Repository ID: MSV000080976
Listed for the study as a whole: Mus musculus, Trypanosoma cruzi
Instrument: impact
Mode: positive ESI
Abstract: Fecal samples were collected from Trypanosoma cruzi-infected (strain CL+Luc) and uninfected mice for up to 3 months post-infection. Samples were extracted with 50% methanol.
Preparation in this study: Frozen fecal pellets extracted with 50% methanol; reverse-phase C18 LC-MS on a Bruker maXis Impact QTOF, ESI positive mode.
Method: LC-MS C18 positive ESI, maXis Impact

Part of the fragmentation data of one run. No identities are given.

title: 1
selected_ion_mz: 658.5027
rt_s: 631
MZ: [658.5029,656.4890,602.4464,601.4452,550.3443,549.3405,547.3790,546.3794,545.3634,544.3598,490.3204,489.3191,437.2152,434.2519,377.1942,243.0874,226.9524,226.0802,225.0768,207.0661,197.0814,189.0567,179.0714,161.0599]
h: [78,19,12,46,5,25,4,12,2,6,5,23,4,4,8,9,2,9,100,19,5,5,9,8]

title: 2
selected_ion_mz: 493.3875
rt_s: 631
MZ: [493.3878,382.2667,381.2623,381.1940,270.3205,269.1371,226.9509,218.9219,158.9639,90.9773]
h: [100,13,50,4,7,13,5,7,10,9]

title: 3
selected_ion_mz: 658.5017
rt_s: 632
MZ: [658.5032,656.4881,602.4512,601.4456,550.3440,549.3405,547.3792,546.3790,544.3634,490.3236,489.3197,437.2139,434.2529,377.1956,243.0879,226.9526,226.0800,225.0770,207.0655,197.0822,189.0551,179.0714,161.0606,151.0758,133.0661]
h: [100,9,11,36,5,19,8,17,3,4,21,5,5,8,8,2,7,90,16,4,4,10,6,2,2]

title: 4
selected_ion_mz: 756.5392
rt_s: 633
MZ: [756.5397,698.5116,697.5215,696.5167,645.4244,644.4094,585.3951,584.3934,501.3200,472.2685,362.9273,352.9009,338.1642,322.1553,321.1563,320.1501,317.1760,302.1378,292.1506,274.1456,265.9611,256.1341,255.9402,246.1528,228.1336,226.9528,216.9232,90.9781]
h: [100,1,4,8,2,4,1,4,1,2,1,1,1,1,3,20,1,2,1,3,1,1,1,1,1,6,3,1]

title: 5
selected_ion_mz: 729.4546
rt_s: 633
MZ: [727.5105,727.0018,686.4459,663.4789,662.4700,661.4688,659.5101,658.5016,354.8954,320.8650,265.9624,252.8779,226.9532,225.0756,218.9222,216.9241,158.9643,129.9869]
h: [100,8,5,11,28,79,12,25,7,14,25,12,79,20,16,15,28,8]

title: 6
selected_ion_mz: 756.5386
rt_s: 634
MZ: [756.5381,697.5210,696.5199,696.4614,646.4209,645.4167,644.4185,585.3984,584.3954,501.3243,472.2733,420.8926,352.9003,321.1506,320.1494,317.1744,302.1425,292.1538,274.1440,265.9639,256.1303,246.1519,228.1369,226.9508,216.9224,158.9641,129.9866,90.9773]
h: [100,4,8,1,1,3,3,2,4,1,2,1,2,2,13,1,2,1,2,2,2,1,1,9,3,2,1,1]

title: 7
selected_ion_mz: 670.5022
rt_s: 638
MZ: [670.5022,630.3752,629.3751,560.3798,559.3829,558.3771,447.2552,446.2513,428.2396,334.1248,316.1174,265.9613,226.9523,197.9754,177.0903,158.9653,129.9858,90.9762]
h: [100,2,5,1,7,21,3,8,1,1,1,3,6,1,1,3,1,2]

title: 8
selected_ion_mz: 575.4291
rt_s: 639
MZ: [575.4296,573.4465,573.4136,465.3180,464.3091,463.3038,351.1819,226.9528,216.9239,158.9630,129.9869,90.9767]
h: [100,1,1,1,5,22,3,1,2,1,2,1]

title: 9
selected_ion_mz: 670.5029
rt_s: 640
MZ: [670.5024,629.3705,560.3828,559.3809,558.3769,447.2541,446.2530,428.2427,362.9274,334.1250,265.9638,226.9529,158.9662,129.9875,90.9777]
h: [100,1,1,8,19,1,5,1,1,1,1,4,1,1,1]

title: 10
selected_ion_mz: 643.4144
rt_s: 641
MZ: [577.4353,576.4337,575.4301,464.3058,463.3015,226.9536,216.9249,193.1208,177.0878,158.9644,129.9882]
h: [7,42,100,4,15,5,3,2,3,4,4]

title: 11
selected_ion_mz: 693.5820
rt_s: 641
MZ: [693.5739,691.4545,420.8872,362.9292,352.9016,294.9397,294.1319,286.9091,276.1240,265.9649,227.9510,226.9524,218.9194,216.9251,204.1399,158.9654,129.9883,90.9774]
h: [8,4,6,8,14,9,4,5,29,8,7,100,12,45,13,23,10,8]

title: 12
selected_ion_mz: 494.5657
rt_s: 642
MZ: [494.5657,270.3151,242.2885,226.9525,184.8869,158.9649,129.9861,90.9782]
h: [100,1,1,11,2,15,2,12]
